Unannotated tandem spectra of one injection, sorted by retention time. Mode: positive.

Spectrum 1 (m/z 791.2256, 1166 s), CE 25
#m/z (Th)	abundance
105.1171	18
121.0277	73
213.0531	63
221.1818	22
286.1166	16
303.9135	22
332.8859	24
334.9870	19
370.3815	20
378.9630	19
402.0891	20
407.7045	21
432.2810	18
669.4756	20
703.2827	20
791.2230	100

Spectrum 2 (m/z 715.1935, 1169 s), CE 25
#m/z (Th)	abundance
121.0278	83
174.1651	18
193.9116	16
205.1261	14
334.3727	17
419.9384	16
542.3490	17
697.1851	100

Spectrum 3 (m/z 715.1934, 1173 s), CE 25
#m/z (Th)	abundance
121.0280	85
180.9683	13
230.8794	14
268.0135	15
338.2495	15
371.7641	14
412.1375	18
527.4018	12
593.9910	12
657.4756	14
661.9837	15
697.1838	100

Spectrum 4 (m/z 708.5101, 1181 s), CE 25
#m/z (Th)	abundance
495.2650	32
551.3276	47
607.3901	61
663.4524	100
708.5104	19

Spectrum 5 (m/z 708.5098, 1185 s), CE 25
#m/z (Th)	abundance
495.2650	33
551.3275	51
607.3899	61
663.4524	100
708.5100	17

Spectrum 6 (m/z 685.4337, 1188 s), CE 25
#m/z (Th)	abundance
632.2159	1
685.4339	100

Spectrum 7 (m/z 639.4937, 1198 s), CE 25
#m/z (Th)	abundance
115.8991	6
128.9029	6
144.8469	6
178.0607	5
244.7694	6
280.3277	6
402.3860	5
403.1313	6
418.7617	6
441.9586	7
443.0422	5
443.0781	5
570.2275	6
603.8038	6
621.1560	10
637.7704	6
639.4929	100

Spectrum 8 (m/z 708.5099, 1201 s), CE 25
#m/z (Th)	abundance
495.2639	31
551.3267	45
607.3893	58
663.4519	100
708.5103	24

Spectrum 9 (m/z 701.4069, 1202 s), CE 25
#m/z (Th)	abundance
113.9368	13
262.9610	13
326.3130	15
338.9444	15
398.2064	12
440.0003	13
574.2522	14
603.5936	14
613.5179	14
699.1937	22
701.4081	100

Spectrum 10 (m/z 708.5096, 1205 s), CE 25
#m/z (Th)	abundance
495.2673	23
551.3263	40
607.3906	53
663.4520	100
708.5062	19

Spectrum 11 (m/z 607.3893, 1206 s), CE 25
#m/z (Th)	abundance
186.2386	9
253.2679	8
258.8693	8
268.9312	10
337.2260	8
439.2079	19
472.4362	8
495.2617	63
534.8456	8
551.3284	50
605.5504	100
607.3885	61

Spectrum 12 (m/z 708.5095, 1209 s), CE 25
#m/z (Th)	abundance
495.2643	32
551.3263	43
607.3901	59
663.4515	100
708.5119	17

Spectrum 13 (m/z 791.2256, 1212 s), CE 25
#m/z (Th)	abundance
121.0275	86
129.9052	13
213.0540	62
216.7557	13
280.0008	14
345.7236	15
386.2217	13
492.3724	13
599.5347	15
616.1554	16
778.5297	14
789.2077	31
791.2243	100

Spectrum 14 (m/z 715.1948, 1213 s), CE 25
#m/z (Th)	abundance
101.0452	15
121.0280	91
175.8443	13
275.2476	15
368.2359	12
469.8516	14
531.0945	12
645.2663	12
666.0967	15
697.1824	100
713.2180	18

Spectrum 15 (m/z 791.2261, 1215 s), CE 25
#m/z (Th)	abundance
121.0277	100
136.9510	15
171.9934	14
213.0537	33
323.4018	12
364.7817	15
426.1744	14
441.2986	13
530.9841	14
689.9200	16
697.1754	16
706.7748	19
777.2158	14
791.2246	79

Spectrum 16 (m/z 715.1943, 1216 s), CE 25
#m/z (Th)	abundance
100.9918	13
121.0279	100
244.9161	15
346.3654	13
385.9163	12
462.7125	12
661.8528	15
697.1862	89

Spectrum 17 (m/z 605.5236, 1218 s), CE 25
#m/z (Th)	abundance
135.1167	9
171.1111	8
178.8126	9
208.9717	9
265.8898	10
334.0227	8
348.0652	8
483.3410	9
561.9797	9
603.5300	28
605.5263	100

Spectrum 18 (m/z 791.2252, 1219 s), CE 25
#m/z (Th)	abundance
121.0277	100
131.9414	12
213.0543	52
324.3707	14
365.3879	13
740.2116	12
772.8348	15
791.2250	87

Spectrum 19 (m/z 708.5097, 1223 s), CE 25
#m/z (Th)	abundance
495.2640	7
551.3282	14
607.3890	31
663.4510	100

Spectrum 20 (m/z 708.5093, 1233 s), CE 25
#m/z (Th)	abundance
258.1378	8
294.1297	8
300.6869	7
308.0197	9
326.2425	9
417.9978	10
495.2647	25
528.4244	8
540.0398	10
541.5729	11
551.3265	35
607.3860	46
663.4515	100
683.8742	9

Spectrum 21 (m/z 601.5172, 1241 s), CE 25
#m/z (Th)	abundance
121.1011	3
123.1165	2
128.0071	2
158.8035	2
165.0072	2
172.0964	2
272.1230	2
305.9822	2
310.3105	2
328.6879	2
492.4332	2
601.5178	100

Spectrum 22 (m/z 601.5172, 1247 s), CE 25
#m/z (Th)	abundance
167.1882	2
265.2509	3
343.6665	2
344.3431	3
444.5420	3
554.6631	2
558.7669	3
601.5176	100

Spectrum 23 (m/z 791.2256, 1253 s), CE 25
#m/z (Th)	abundance
110.8799	11
121.0279	67
121.9493	10
145.0965	11
213.0540	40
257.2822	13
552.3962	11
624.3578	10
697.1929	12
789.2139	22
791.2248	100

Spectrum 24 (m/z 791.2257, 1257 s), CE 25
#m/z (Th)	abundance
104.8508	9
121.0278	60
155.9656	9
161.9779	10
175.1000	7
213.0538	38
301.2857	9
334.1045	9
361.3408	9
422.9761	12
546.2855	11
625.8931	9
697.1857	14
762.9614	9
789.2153	29
791.2224	100

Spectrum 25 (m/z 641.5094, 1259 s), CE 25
#m/z (Th)	abundance
198.9675	4
247.8966	4
357.0878	5
450.4492	3
606.4551	4
641.5095	100

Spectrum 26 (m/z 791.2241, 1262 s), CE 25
#m/z (Th)	abundance
108.0493	10
121.0276	82
156.8093	11
213.0534	44
349.3364	9
349.3802	9
527.8309	10
697.1750	16
743.8840	11
753.8464	9
784.5448	10
789.2007	25
791.2227	100

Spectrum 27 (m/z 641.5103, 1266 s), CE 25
#m/z (Th)	abundance
212.2328	8
232.0333	9
261.2137	11
455.7228	9
641.5109	100

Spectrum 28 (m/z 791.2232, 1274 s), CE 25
#m/z (Th)	abundance
111.1459	9
112.0096	11
121.0278	76
178.2259	13
213.0534	55
314.1837	13
343.3144	13
394.1621	12
429.3432	11
453.2304	11
628.3805	10
676.9261	11
681.7116	11
689.0454	11
697.1796	21
701.0953	13
715.2665	13
789.2228	19
791.2233	100

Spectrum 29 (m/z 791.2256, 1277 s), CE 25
#m/z (Th)	abundance
118.8997	11
121.0276	90
135.0292	10
151.1914	12
213.0535	56
255.8967	11
275.2679	10
332.1276	9
444.3540	9
479.8315	10
501.6958	10
748.5590	11
773.8300	12
789.2115	20
791.2223	100

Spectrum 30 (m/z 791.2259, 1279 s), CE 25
#m/z (Th)	abundance
121.0277	68
178.8141	10
198.1811	8
199.8348	9
213.0535	39
277.3321	10
317.7106	9
328.2917	9
516.3332	10
523.0947	10
527.4552	12
734.0813	9
784.7418	9
789.2012	22
791.2244	100

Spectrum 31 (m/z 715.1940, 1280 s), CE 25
#m/z (Th)	abundance
105.0723	15
109.0695	17
121.0281	100
122.9970	13
194.1476	18
257.3043	15
287.2378	16
345.2559	15
350.2856	15
390.9655	13
432.2638	19
458.9337	16
460.1234	14
602.9769	16
697.1823	94

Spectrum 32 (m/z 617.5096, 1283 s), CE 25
#m/z (Th)	abundance
115.1259	3
116.9968	3
197.9290	3
396.0195	3
542.2761	3
617.5101	100

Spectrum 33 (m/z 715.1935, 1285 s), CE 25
#m/z (Th)	abundance
121.0277	75
163.9239	11
164.9982	12
203.1383	13
253.0589	12
269.2248	11
359.1595	14
473.8044	13
508.9854	13
586.4080	13
639.7490	13
674.8846	13
679.5754	15
697.1835	100
713.2166	21

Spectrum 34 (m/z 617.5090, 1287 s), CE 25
#m/z (Th)	abundance
128.9892	3
218.7906	3
240.0247	3
297.1328	3
345.6557	3
402.3888	3
617.5098	100

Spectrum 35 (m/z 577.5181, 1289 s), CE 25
#m/z (Th)	abundance
108.1392	7
156.8410	7
195.0392	7
207.7703	8
231.1631	6
291.7056	6
344.8620	7
468.3185	7
577.5179	100

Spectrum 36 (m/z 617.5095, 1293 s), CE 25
#m/z (Th)	abundance
111.0895	4
142.0402	3
184.0970	4
203.9196	3
304.6662	4
357.1926	4
363.0905	5
374.3112	3
597.0146	4
599.9039	4
617.5092	100

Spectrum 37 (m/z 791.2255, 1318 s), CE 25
#m/z (Th)	abundance
111.0532	11
120.0675	12
121.0278	100
139.8436	13
145.8703	13
213.0539	52
235.1736	10
242.0164	11
285.9976	11
355.2225	12
468.7407	15
473.9092	12
491.7807	10
567.9188	11
671.1872	13
697.1914	22
759.2928	11
760.1539	11
789.2120	22
791.2255	98

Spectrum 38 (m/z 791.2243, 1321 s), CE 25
#m/z (Th)	abundance
103.0133	8
104.8886	7
121.0277	76
124.0991	7
131.0969	8
175.2091	7
208.0186	8
211.9142	8
213.0536	45
298.3602	8
340.1804	7
428.3095	7
583.8452	9
633.9827	8
670.2626	8
697.1855	11
789.2121	25
791.2232	100

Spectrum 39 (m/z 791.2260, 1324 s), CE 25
#m/z (Th)	abundance
100.0770	10
109.0736	15
113.0398	10
121.0279	100
180.8392	9
185.8686	9
213.0531	46
214.1609	10
309.3817	9
516.2947	12
538.7801	11
573.0287	9
662.1822	10
697.1966	11
711.6362	11
789.2171	27
791.2231	89

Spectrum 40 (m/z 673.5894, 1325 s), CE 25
#m/z (Th)	abundance
122.1118	8
133.1402	8
196.0530	9
198.0675	10
328.2781	11
653.6271	37
664.7385	10
671.6358	26
673.5874	100

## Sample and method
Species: Hevea brasiliensis
Acquired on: Thermo LTQ XL
Strain: RRIM 600
Material: latex
Method: positive mode, reversed phase C18
Run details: chromatography: Reversed phase; CERI L-column3 C18 Metal-Free column (100 x 2mm, 2µm); species: H. brasiliensis RRIM 600; sample source: Latex
Project: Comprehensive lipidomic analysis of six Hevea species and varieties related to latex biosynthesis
